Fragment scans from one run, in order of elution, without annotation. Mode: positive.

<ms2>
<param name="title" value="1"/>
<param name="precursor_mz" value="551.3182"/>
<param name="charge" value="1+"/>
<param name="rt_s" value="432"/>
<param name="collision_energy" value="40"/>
<Mz>112.8962 114.8932 551.3262</Mz>
<relInt>17 9 100</relInt>
</ms2>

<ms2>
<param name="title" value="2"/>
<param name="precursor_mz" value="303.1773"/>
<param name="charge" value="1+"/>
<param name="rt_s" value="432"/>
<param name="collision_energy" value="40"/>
<Mz>112.8962 303.1772</Mz>
<relInt>1 100</relInt>
</ms2>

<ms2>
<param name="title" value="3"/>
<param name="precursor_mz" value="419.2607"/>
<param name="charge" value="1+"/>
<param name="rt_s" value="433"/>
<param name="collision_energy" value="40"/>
<Mz>418.9926 419.2606 419.4671</Mz>
<relInt>1 100 1</relInt>
</ms2>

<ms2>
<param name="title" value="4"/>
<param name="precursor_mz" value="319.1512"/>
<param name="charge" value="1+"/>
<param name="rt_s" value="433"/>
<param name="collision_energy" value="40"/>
<Mz>88.0755 112.8950 114.8934 116.8908 169.8896 256.2642 288.3279 319.1510</Mz>
<relInt>2 5 3 1 1 4 2 100</relInt>
</ms2>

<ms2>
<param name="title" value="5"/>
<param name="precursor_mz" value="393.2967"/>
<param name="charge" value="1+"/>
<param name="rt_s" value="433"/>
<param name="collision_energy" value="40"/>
<Mz>112.8952 134.0959 216.7844 238.0125 322.2584 393.2995</Mz>
<relInt>2 27 4 2 2 100</relInt>
</ms2>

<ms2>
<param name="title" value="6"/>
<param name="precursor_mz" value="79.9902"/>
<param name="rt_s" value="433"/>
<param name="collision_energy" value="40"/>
<Mz>53.0392</Mz>
<relInt>100</relInt>
</ms2>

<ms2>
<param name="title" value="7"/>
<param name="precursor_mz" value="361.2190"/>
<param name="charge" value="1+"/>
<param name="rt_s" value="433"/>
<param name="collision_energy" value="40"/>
<Mz>361.0034 361.2187 361.3847 361.4293</Mz>
<relInt>1 100 1 1</relInt>
</ms2>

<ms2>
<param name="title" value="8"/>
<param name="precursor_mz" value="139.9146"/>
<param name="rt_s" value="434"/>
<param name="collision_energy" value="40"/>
<Mz>55.0549 57.9355 67.0550 69.0340 69.0703 79.0543 81.0702 83.0496 85.0765 93.0700 95.0856 97.0645 112.0869 112.1031 116.9722 121.1015</Mz>
<relInt>64 33 33 34 100 30 80 44 67 89 82 46 92 32 97 55</relInt>
</ms2>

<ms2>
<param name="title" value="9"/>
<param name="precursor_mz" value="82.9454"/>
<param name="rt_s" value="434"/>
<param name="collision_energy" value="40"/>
<Mz>53.0030 53.0394 55.0548 56.0504 56.0582 71.0300 80.0579 82.9453</Mz>
<relInt>4 3 100 6 3 3 2 29</relInt>
</ms2>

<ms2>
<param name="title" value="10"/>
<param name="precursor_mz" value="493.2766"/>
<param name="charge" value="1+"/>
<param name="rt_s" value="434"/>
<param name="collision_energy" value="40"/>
<Mz>102.1282 104.1067 112.8955 114.8924 184.0729 493.2763</Mz>
<relInt>1 1 4 3 2 100</relInt>
</ms2>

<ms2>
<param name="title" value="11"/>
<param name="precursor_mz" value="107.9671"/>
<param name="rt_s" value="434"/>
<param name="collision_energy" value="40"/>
<Mz>67.0547 81.0700 93.0580</Mz>
<relInt>100 25 24</relInt>
</ms2>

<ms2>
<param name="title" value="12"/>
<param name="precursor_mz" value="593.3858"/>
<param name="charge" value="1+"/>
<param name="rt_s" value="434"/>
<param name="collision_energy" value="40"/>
<Mz>65.9276 112.8961 114.8935 139.9147 303.0329 531.0447 535.3414 593.3862</Mz>
<relInt>4 10 3 2 7 2 8 100</relInt>
</ms2>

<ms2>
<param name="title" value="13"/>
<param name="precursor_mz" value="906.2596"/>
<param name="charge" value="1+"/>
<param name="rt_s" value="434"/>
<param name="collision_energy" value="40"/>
<Mz>73.0473 91.0577 149.0446 167.0549 221.0841 225.0425 239.0945 266.9974 268.9780 281.0496 285.0091 295.1020 299.0610 324.9840 344.9772 355.0690 356.0690 359.0274 360.0271 415.0381 429.0878 430.0880</Mz>
<relInt>100 38 30 22 18 37 36 10 13 12 26 8 49 9 9 72 15 38 7 7 74 18</relInt>
</ms2>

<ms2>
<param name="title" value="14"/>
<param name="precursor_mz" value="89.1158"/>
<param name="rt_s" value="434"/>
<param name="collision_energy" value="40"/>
<Mz>72.0449 72.0811 89.1159</Mz>
<relInt>88 9 100</relInt>
</ms2>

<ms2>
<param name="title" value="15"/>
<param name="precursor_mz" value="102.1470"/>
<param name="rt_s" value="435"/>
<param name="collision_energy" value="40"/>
<Mz>58.0657 60.0452 60.0813 61.0846 74.0969</Mz>
<relInt>3 4 100 4 5</relInt>
</ms2>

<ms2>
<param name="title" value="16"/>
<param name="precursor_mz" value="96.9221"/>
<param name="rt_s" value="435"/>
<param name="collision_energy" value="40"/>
<Mz>55.0547 67.0547 69.0701 79.0544 96.9221</Mz>
<relInt>29 9 22 28 100</relInt>
</ms2>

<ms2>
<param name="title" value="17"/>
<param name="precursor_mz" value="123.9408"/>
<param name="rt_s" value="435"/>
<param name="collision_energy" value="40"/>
<Mz>80.1669 81.0704</Mz>
<relInt>100 97</relInt>
</ms2>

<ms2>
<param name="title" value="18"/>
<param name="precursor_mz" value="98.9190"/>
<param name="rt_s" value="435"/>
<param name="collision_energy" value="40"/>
<Mz>58.0293 81.0708 88.0055 98.9190</Mz>
<relInt>14 14 13 100</relInt>
</ms2>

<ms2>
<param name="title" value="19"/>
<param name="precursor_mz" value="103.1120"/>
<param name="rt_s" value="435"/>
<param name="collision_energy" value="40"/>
<Mz>58.0657 60.0450 60.0813 61.0845 75.0999</Mz>
<relInt>5 3 97 100 5</relInt>
</ms2>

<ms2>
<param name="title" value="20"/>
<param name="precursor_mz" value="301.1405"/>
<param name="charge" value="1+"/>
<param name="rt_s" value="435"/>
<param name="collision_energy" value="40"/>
<Mz>96.9215 98.9192 112.8953 114.8921 141.9118 242.1012 245.0760 301.1426</Mz>
<relInt>4 8 3 5 2 3 2 100</relInt>
</ms2>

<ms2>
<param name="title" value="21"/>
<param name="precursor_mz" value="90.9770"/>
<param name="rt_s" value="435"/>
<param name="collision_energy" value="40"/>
<Mz>65.0390</Mz>
<relInt>100</relInt>
</ms2>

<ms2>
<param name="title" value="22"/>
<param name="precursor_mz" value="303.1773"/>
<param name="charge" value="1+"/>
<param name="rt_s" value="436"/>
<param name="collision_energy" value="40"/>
<Mz>112.8964 303.1772</Mz>
<relInt>1 100</relInt>
</ms2>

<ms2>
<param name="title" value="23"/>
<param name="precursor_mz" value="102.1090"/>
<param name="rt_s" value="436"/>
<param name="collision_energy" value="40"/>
<Mz>58.0656 60.0450 60.0813 61.0846 74.0969</Mz>
<relInt>3 5 100 3 5</relInt>
</ms2>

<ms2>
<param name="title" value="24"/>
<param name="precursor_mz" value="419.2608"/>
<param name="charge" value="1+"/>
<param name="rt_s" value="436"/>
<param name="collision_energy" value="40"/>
<Mz>418.9927 419.2606 419.4673</Mz>
<relInt>1 100 1</relInt>
</ms2>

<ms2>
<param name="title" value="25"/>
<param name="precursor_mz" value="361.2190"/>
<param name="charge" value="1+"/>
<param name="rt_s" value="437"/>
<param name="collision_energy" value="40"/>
<Mz>361.2187 361.3846 361.4294</Mz>
<relInt>100 1 1</relInt>
</ms2>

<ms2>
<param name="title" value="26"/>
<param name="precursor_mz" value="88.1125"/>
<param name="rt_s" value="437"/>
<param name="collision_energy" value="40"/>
<Mz>53.0027 55.0548 70.0655 72.0448 88.1124</Mz>
<relInt>1 1 3 4 100</relInt>
</ms2>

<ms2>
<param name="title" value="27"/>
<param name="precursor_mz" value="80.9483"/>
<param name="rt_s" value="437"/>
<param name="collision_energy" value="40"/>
<Mz>53.0029 53.0393 54.0423 65.0388 77.0396 79.0546 80.9482</Mz>
<relInt>4 28 3 3 3 78 100</relInt>
</ms2>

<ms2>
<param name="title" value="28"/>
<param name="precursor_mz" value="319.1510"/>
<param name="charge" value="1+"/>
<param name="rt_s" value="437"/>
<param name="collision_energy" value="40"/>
<Mz>80.9488 112.8954 114.8929 256.2635 257.2634 319.1507</Mz>
<relInt>2 5 3 2 2 100</relInt>
</ms2>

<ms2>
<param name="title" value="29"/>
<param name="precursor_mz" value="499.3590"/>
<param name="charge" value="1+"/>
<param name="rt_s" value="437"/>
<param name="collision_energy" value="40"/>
<Mz>96.0564 96.9225 112.8963 114.8936 139.9158 163.0727 177.0881 178.0922 179.1035 179.1375 180.1081 191.1041 193.1190 194.1232 195.1373 209.1512 303.0895 309.2031 310.2075 325.2353 441.3148 442.3259</Mz>
<relInt>8 5 13 5 5 16 100 10 74 4 5 5 81 7 6 7 5 47 5 10 26 5</relInt>
</ms2>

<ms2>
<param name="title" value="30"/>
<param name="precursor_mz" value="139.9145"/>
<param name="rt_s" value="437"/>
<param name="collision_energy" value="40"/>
<Mz>55.0549 56.0568 67.0545 69.0698 79.0546 81.0698 83.0491 85.0757 93.0704 95.0853 97.0651 112.0869 116.9712 121.1007 123.0567</Mz>
<relInt>63 34 46 90 32 63 54 76 77 98 32 100 94 74 35</relInt>
</ms2>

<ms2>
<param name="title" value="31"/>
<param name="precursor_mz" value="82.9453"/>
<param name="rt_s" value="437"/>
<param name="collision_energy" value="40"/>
<Mz>53.0028 53.0390 55.0548 56.0499 56.0580 79.9239 80.0581 82.9453</Mz>
<relInt>5 4 100 3 2 2 2 28</relInt>
</ms2>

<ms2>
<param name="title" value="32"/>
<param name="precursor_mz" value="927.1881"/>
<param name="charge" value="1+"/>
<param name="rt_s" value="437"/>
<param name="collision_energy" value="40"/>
<Mz>112.8959 114.8937 146.0940 168.8123 177.0881 179.1024 193.1205 213.9567 214.0006 303.0191 303.0916 309.2002 441.3186 442.3200 623.5070 927.1897</Mz>
<relInt>36 18 13 15 34 24 29 31 18 25 26 23 25 20 16 100</relInt>
</ms2>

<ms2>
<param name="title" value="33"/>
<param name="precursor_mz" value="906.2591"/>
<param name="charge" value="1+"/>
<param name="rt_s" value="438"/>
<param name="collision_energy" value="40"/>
<Mz>73.0473 91.0577 149.0446 167.0554 221.0843 225.0424 239.0946 266.9984 268.9777 281.0508 283.0297 285.0090 295.1022 299.0610 324.9850 341.0172 344.9757 355.0692 356.0696 359.0278 429.0880 430.0892</Mz>
<relInt>100 37 33 22 21 37 35 11 13 11 9 28 8 46 8 7 9 65 12 38 67 16</relInt>
</ms2>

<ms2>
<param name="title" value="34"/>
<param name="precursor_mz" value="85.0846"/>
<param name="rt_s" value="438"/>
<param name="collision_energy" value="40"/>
<Mz>52.9674 58.0656 69.0703</Mz>
<relInt>59 100 87</relInt>
</ms2>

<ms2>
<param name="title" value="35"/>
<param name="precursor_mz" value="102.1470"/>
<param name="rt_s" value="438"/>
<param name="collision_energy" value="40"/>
<Mz>58.0657 60.0450 60.0813 61.0846 74.0969</Mz>
<relInt>3 4 100 3 5</relInt>
</ms2>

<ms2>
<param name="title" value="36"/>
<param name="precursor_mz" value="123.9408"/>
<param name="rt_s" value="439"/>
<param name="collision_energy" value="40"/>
<Mz>81.0696 91.9572</Mz>
<relInt>100 87</relInt>
</ms2>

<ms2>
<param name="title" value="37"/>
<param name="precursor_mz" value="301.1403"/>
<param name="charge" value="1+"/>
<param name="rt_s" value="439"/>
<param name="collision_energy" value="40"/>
<Mz>89.0587 96.9211 98.9192 112.8951 114.8919 139.9132 168.0173 242.0972 301.1429</Mz>
<relInt>2 6 8 2 6 3 2 2 100</relInt>
</ms2>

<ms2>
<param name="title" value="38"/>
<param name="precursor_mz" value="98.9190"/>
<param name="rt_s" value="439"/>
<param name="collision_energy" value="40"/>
<Mz>76.4485 80.1848 98.9192</Mz>
<relInt>12 13 100</relInt>
</ms2>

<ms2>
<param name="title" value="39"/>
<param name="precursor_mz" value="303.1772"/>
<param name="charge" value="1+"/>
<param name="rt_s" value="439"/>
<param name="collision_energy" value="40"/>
<Mz>112.8959 303.1771</Mz>
<relInt>1 100</relInt>
</ms2>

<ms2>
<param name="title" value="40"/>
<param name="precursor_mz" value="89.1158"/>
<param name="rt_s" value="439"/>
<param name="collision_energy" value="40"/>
<Mz>72.0447 72.0814 73.0480 89.1161</Mz>
<relInt>69 10 4 100</relInt>
</ms2>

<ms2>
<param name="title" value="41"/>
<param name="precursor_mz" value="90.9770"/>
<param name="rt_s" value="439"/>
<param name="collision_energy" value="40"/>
<Mz>65.0390 65.9840 68.7730</Mz>
<relInt>100 14 13</relInt>
</ms2>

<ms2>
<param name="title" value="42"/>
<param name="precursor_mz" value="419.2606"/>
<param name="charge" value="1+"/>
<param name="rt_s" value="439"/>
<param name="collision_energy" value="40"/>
<Mz>418.9944 419.0508 419.2607</Mz>
<relInt>1 1 100</relInt>
</ms2>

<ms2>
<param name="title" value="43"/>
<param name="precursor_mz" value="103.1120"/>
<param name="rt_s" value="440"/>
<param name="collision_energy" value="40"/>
<Mz>58.0660 59.0695 60.0454 60.0813 61.0846 74.0964 75.1006</Mz>
<relInt>5 2 2 91 100 3 5</relInt>
</ms2>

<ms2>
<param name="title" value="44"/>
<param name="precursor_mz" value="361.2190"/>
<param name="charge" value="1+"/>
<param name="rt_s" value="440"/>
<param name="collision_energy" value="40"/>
<Mz>361.2184 361.3865 361.4290</Mz>
<relInt>100 1 1</relInt>
</ms2>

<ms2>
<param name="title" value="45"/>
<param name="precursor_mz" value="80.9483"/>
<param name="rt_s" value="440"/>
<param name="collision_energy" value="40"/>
<Mz>53.0029 53.0391 65.0390 79.0546 80.9482</Mz>
<relInt>2 19 4 79 100</relInt>
</ms2>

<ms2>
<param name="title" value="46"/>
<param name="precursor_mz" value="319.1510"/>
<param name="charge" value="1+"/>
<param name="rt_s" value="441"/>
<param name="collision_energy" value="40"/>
<Mz>112.8960 114.8920 127.9694 133.0488 256.2612 303.0493 319.1508</Mz>
<relInt>7 3 1 1 3 2 100</relInt>
</ms2>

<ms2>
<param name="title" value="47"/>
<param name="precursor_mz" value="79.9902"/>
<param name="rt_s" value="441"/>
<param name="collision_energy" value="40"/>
<Mz>53.0392</Mz>
<relInt>100</relInt>
</ms2>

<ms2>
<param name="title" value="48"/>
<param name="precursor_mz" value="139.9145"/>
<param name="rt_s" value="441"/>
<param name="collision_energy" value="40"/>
<Mz>54.0713 55.0548 57.9357 65.0933 67.0546 69.0705 79.0549 80.9487 81.0701 83.0497 85.0767 93.0705 95.0861 97.0655 112.0874 116.9722 121.1014</Mz>
<relInt>29 46 26 26 33 64 47 27 49 42 80 73 86 36 100 92 38</relInt>
</ms2>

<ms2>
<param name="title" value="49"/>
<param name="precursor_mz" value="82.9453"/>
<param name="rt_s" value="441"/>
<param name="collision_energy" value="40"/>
<Mz>53.0026 53.0392 55.0547 56.0500 56.0581 71.0298 82.9452</Mz>
<relInt>5 4 100 3 3 2 32</relInt>
</ms2>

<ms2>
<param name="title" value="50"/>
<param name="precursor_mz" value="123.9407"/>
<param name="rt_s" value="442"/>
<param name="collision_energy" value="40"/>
<Mz>81.0699</Mz>
<relInt>100</relInt>
</ms2>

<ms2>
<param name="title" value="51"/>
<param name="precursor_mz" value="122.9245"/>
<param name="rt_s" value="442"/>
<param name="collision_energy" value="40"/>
<Mz>79.0539 80.0497 80.0934 81.0703</Mz>
<relInt>46 63 42 100</relInt>
</ms2>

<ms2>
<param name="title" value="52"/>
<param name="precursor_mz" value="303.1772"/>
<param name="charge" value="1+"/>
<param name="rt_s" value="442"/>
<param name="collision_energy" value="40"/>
<Mz>112.8960 303.1771</Mz>
<relInt>1 100</relInt>
</ms2>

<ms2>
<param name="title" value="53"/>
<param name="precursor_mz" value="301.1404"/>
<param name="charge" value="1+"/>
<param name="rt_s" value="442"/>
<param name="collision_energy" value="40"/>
<Mz>96.9210 98.9193 112.8947 114.8922 139.9144 301.1412</Mz>
<relInt>6 10 3 6 3 100</relInt>
</ms2>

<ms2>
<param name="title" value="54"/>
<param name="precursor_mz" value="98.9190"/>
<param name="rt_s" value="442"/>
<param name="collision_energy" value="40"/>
<Mz>56.0499 58.0656 70.0661 98.9192</Mz>
<relInt>14 13 13 100</relInt>
</ms2>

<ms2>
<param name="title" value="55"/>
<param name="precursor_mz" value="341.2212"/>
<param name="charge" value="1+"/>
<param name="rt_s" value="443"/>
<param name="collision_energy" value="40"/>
<Mz>73.0473 80.9482 82.9451 91.0577 96.0816 96.9222 112.8958 114.0916 139.9148 187.0864 201.0769 209.1618 215.0817 216.0907 241.0959 242.1013 243.1141 256.1192 299.1744 299.2517 300.1781 322.2484</Mz>
<relInt>13 3 4 7 5 5 23 5 16 24 4 4 11 4 34 6 3 12 100 5 14 5</relInt>
</ms2>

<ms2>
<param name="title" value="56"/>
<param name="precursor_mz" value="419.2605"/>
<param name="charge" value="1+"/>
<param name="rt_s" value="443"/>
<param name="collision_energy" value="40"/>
<Mz>418.9947 419.2605 419.4650</Mz>
<relInt>1 100 1</relInt>
</ms2>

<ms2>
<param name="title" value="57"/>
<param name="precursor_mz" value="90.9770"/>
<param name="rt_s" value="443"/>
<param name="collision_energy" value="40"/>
<Mz>65.0393</Mz>
<relInt>100</relInt>
</ms2>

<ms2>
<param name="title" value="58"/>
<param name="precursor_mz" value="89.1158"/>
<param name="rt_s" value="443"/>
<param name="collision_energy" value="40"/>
<Mz>72.0448 72.0809 89.1160</Mz>
<relInt>100 7 94</relInt>
</ms2>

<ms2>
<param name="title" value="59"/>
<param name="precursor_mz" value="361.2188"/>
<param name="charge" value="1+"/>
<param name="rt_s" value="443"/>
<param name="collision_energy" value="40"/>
<Mz>361.2186 361.3874 361.4318</Mz>
<relInt>100 1 1</relInt>
</ms2>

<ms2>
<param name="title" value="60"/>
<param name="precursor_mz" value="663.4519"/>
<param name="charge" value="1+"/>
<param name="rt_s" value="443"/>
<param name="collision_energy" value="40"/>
<Mz>57.0704 91.0543 112.8952 147.1163 153.0691 233.0354 251.0468 303.0410 307.1094 327.0771 328.0806 383.1396 384.1430 439.2020 440.2035 495.2654 496.2714 551.3273 552.3246 607.3895 608.3914 663.4512</Mz>
<relInt>46 5 4 6 3 4 16 4 2 100 13 62 11 60 10 35 6 34 8 30 8 8</relInt>
</ms2>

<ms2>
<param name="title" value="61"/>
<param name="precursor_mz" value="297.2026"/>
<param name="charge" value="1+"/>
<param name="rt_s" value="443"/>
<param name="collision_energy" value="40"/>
<Mz>55.0548 57.0705 71.0610 96.0563 96.9221 111.0668 112.8959 136.0595 138.0776 165.0882 167.1035 168.1064 177.0880 179.1029 181.0816 181.1193 182.1222 225.1464 237.1465 239.1612 256.2624 297.2042</Mz>
<relInt>3 3 3 4 30 4 4 3 11 31 68 4 4 7 3 100 6 4 4 5 12 38</relInt>
</ms2>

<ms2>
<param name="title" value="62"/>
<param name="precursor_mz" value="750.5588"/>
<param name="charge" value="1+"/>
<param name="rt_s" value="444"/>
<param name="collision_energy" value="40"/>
<Mz>88.1124 89.1161 112.8963 361.2717 387.2897</Mz>
<relInt>100 3 2 3 3</relInt>
</ms2>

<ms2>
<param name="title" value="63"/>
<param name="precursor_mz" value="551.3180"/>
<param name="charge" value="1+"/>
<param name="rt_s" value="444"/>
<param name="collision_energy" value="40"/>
<Mz>57.0705 91.0542 112.8960 114.8931 131.9195 139.9144 233.0358 251.0437 303.0453 327.0768 328.0834 382.4295 383.1412 384.1437 439.2040 465.2561 495.2645 496.2661 551.3233</Mz>
<relInt>22 5 33 17 3 7 5 7 15 70 7 3 34 5 18 3 43 10 100</relInt>
</ms2>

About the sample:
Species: Homo sapiens
Acquired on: Thermo Q Exactive HF-X Orbitrap
Strain: SNU-668 Erastin-resistant
Method: positive ion mode
Genotype: non-targeting control shRNA
Material: gastric cancer cells
Run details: sample source: NC2; treatment: Control
Study: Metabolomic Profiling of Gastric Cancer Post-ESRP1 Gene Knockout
